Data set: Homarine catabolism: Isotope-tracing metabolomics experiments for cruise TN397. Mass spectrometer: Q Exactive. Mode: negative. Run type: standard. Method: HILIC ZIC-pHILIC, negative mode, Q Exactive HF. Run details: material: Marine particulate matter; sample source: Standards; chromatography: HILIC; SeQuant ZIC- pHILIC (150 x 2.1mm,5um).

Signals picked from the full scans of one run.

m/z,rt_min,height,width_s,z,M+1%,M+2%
137.0459,24.27,2.1e5,66,-,-,-
192.0774,24.27,7.9e4,60,-,-,-
157.0611,24.27,4.9e4,21,-,-,-
152.0822,24.27,4.6e4,6,-,-,-
78.9178,24.28,7.3e4,41,-,-,-
84.0443,24.28,5.5e4,7,-,-,-
124.0031,24.28,5.0e4,25,-,-,-
167.0649,24.28,4.0e4,13,-,-,-
117.0200,24.30,1.1e5,46,-,-,-
140.0345,24.30,8.7e4,47,-,-,-
61.0100,24.30,7.6e4,8,-,-,-
230.0683,24.30,6.0e4,22,-,-,-
158.0158,24.30,3.9e4,9,-,-,-
129.0297,24.31,3.2e5,67,-,-,-
96.0192,24.31,1.5e5,65,-,-,-
244.0841,24.31,6.9e4,10,-,-,-
165.0493,24.31,5.3e4,13,-,-,-
120.0193,24.33,3.3e5,70,-,-,-
112.9982,24.33,2.1e5,57,-,-,-
99.0270,24.33,9.4e4,61,-,-,-
159.0405,24.33,6.9e4,16,-,-,-
101.9822,24.33,4.8e4,29,-,-,-
136.0395,24.33,4.2e4,9,-,-,-
61.0173,24.34,3.3e5,7,-,-,-
94.0036,24.34,3.3e5,62,-,-,-
153.0410,24.34,7.1e4,48,-,-,-
199.0621,24.34,5.9e4,29,-,-,-
183.0519,24.34,5.5e4,6,-,-,-
104.0342,24.34,5.3e4,19,-,-,-
139.0616,24.34,5.0e4,29,-,-,-
131.0453,24.34,4.1e4,17,-,-,-
126.0299,24.36,2.9e5,64,-,-,-
162.0302,24.36,1.5e5,48,-,-,-
106.0160,24.36,1.1e5,7,-,-,-
157.0114,24.36,6.1e4,31,-,-,-
184.0722,24.36,5.3e4,13,-,-,-
157.0246,24.36,4.4e4,6,-,-,-
151.0253,24.37,6.9e4,13,-,-,-
164.0652,24.37,5.3e4,7,-,-,-
204.0888,24.37,5.2e4,35,-,-,-
92.9663,24.37,4.0e4,8,-,-,-
161.0825,24.39,6.4e4,28,-,-,-
148.0144,24.39,4.9e4,30,-,-,-
115.0026,24.39,4.4e4,20,-,-,-
154.0614,24.41,2.5e5,77,-,-,-
61.9982,24.41,1.0e5,10,-,-,-
184.0624,24.41,5.1e4,26,-,-,-
196.0723,24.42,7.8e4,17,-,-,-
102.0267,24.42,4.2e4,11,-,-,-
146.0545,24.42,4.1e4,8,-,-,-
138.0300,24.44,4.4e5,75,-,-,-
143.0354,24.44,5.9e4,9,-,-,-
140.0457,24.45,4.9e5,63,-,-,-
149.0461,24.45,3.4e5,143,-,-,-
110.0430,24.45,2.8e5,95,-,-,-
112.0142,24.45,1.3e5,54,-,-,-
123.0554,24.47,4.1e5,43,-,-,-
178.0616,24.47,2.8e5,70,-,-,-
115.0503,24.47,1.3e5,71,-,-,-
157.0612,24.47,6.2e4,13,-,-,-
115.0058,24.47,4.7e4,7,-,-,-
61.0173,24.48,3.4e5,8,-,-,-
227.0574,24.48,5.5e4,64,-,-,-
169.0249,24.48,5.0e4,14,-,-,-
151.0698,24.48,4.0e4,8,-,-,-
61.0359,24.50,1.0e5,18,-,-,-
106.0161,24.50,9.2e4,27,-,-,-
111.0383,24.50,4.2e4,8,-,-,-
127.0390,24.50,4.0e4,8,-,-,-
114.0550,24.52,5.3e4,51,-,-,-
99.0440,24.52,4.4e4,16,-,-,-
61.0042,24.53,9.7e4,22,-,-,-
198.0517,24.53,5.4e4,45,-,-,-
131.0452,24.53,5.3e4,13,-,-,-
233.0679,24.53,4.3e4,12,-,-,-
164.0459,24.55,4.9e5,71,-,-,-
84.0080,24.55,4.6e5,71,-,-,-
94.0287,24.55,4.6e5,78,-,-,-
100.0029,24.55,4.4e5,37,-,-,-
150.0301,24.55,3.9e5,70,-,-,-
175.0620,24.55,3.7e5,244,-,-,-
112.0394,24.55,2.8e5,82,-,-,-
85.0396,24.55,1.8e5,44,-,-,-
126.0187,24.55,1.7e5,49,-,-,-
143.0454,24.55,1.7e5,58,-,-,-
167.0650,24.55,4.6e4,14,-,-,-
139.0504,24.56,4.3e5,68,-,-,-
84.0192,24.56,3.8e5,95,-,-,-
115.0139,24.56,2.3e5,49,-,-,-
153.0298,24.56,2.0e5,63,-,-,-
139.0141,24.56,1.4e5,35,-,-,-
124.0030,24.56,5.4e4,26,-,-,-
102.0186,24.58,2.5e5,56,-,-,-
115.0390,24.58,1.9e5,84,-,-,-
127.0140,24.58,1.9e5,57,-,-,-
206.0681,24.58,7.3e4,23,-,-,-
184.0360,24.58,4.4e4,12,-,-,-
161.0350,24.58,4.3e4,15,-,-,-
111.0554,24.59,4.7e5,32,-,-,-
110.0237,24.59,3.4e5,67,-,-,-
146.0352,24.59,2.8e5,135,-,-,-
119.0352,24.59,8.8e4,9,-,-,-
206.0569,24.59,5.0e4,35,-,-,-
107.0115,24.59,4.4e4,8,-,-,-
132.0293,24.61,6.6e4,6,-,-,-
147.0193,24.61,5.7e4,40,-,-,-
163.0254,24.61,4.8e4,14,-,-,-
183.0518,24.61,4.4e4,17,-,-,-
67.0289,24.63,3.1e5,97,-,-,-
87.0270,24.63,7.7e4,30,-,-,-
141.0297,24.64,3.1e5,57,-,-,-
168.0408,24.64,2.0e5,63,-,-,-
130.0137,24.64,8.7e4,45,-,-,-
178.0253,24.64,5.2e4,12,-,-,-
156.0407,24.66,1.3e5,54,-,-,-
124.0589,24.66,5.6e4,8,-,-,-
146.0462,24.66,4.0e4,9,-,-,-
117.0182,24.67,1.8e5,56,-,-,-
102.0268,24.67,3.9e4,7,-,-,-
61.0088,24.69,7.2e4,53,-,-,-
61.0103,24.69,7.1e4,25,-,-,-
174.0303,24.69,6.7e4,26,-,-,-
176.0654,24.69,6.4e4,50,-,-,-
144.0195,24.69,5.4e4,12,-,-,-
179.0456,24.69,5.4e4,22,-,-,-
215.0573,24.69,5.2e4,9,-,-,-
146.0544,24.69,4.8e4,19,-,-,-
101.9822,24.69,4.6e4,14,-,-,-
145.0399,24.69,4.0e4,13,-,-,-
91.0389,24.70,6.5e4,29,-,-,-
127.0391,24.70,5.8e4,6,-,-,-
123.0078,24.70,5.2e4,17,-,-,-
120.0274,24.72,5.0e4,6,-,-,-
208.9498,24.72,4.7e4,5,-,-,-
136.0395,24.72,3.8e4,11,-,-,-
140.0456,24.73,4.4e5,7,-,-,-
128.0344,24.73,2.3e5,66,-,-,-
121.0034,24.73,9.1e4,28,-,-,-
144.0294,24.73,7.8e4,32,-,-,-
99.9880,24.73,6.9e4,33,-,-,-
143.0705,24.73,4.5e4,21,-,-,-
95.9791,24.73,4.2e4,9,-,-,-
207.9528,24.73,4.0e4,9,-,-,-
162.0779,24.73,3.8e4,12,-,-,-
172.0623,24.75,8.6e4,20,-,-,-
188.0462,24.75,5.8e4,25,-,-,-
70.0287,24.75,5.6e4,19,-,-,-
99.0440,24.75,4.0e4,8,-,-,-
97.0033,24.76,2.6e5,69,-,-,-
112.0268,24.76,6.5e4,37,-,-,-
111.0383,24.76,4.5e4,10,-,-,-
82.0480,24.76,4.3e4,11,-,-,-
133.0398,24.78,2.8e5,70,-,-,-
85.0396,24.78,2.0e5,20,-,-,-
137.0458,24.78,1.6e5,5,-,-,-
218.0682,24.78,7.4e4,9,-,-,-
148.0144,24.78,5.6e4,24,-,-,-
203.0935,24.78,5.1e4,8,-,-,-
174.0414,24.78,4.4e4,9,-,-,-
127.0503,24.80,3.8e5,83,-,-,-
130.0401,24.80,3.3e5,19,1,14,-
84.0273,24.80,2.2e5,81,-,-,-
88.0393,24.80,1.0e5,43,-,-,-
208.0725,24.80,6.4e4,36,-,-,-
233.0680,24.80,3.8e4,7,-,-,-
230.0683,24.81,4.9e4,7,-,-,-
84.0444,24.81,4.9e4,21,-,-,-
153.0491,24.81,4.6e4,11,-,-,-
219.0523,24.81,4.3e4,10,-,-,-
174.9405,24.83,4.2e4,7,-,-,-
124.0394,24.84,1.1e5,55,-,-,-
90.0186,24.87,8.2e4,34,-,-,-
206.0679,24.87,6.0e4,11,-,-,-
88.0029,24.89,2.3e5,67,-,-,-
124.0143,24.90,1.3e5,56,-,-,-
92.0324,24.90,1.2e5,72,-,-,-
61.0271,24.92,8.2e4,27,-,-,-
85.0032,24.95,4.7e5,7,-,-,-
135.0191,24.95,2.5e5,56,-,-,-
138.0664,24.95,2.2e5,8,-,-,-
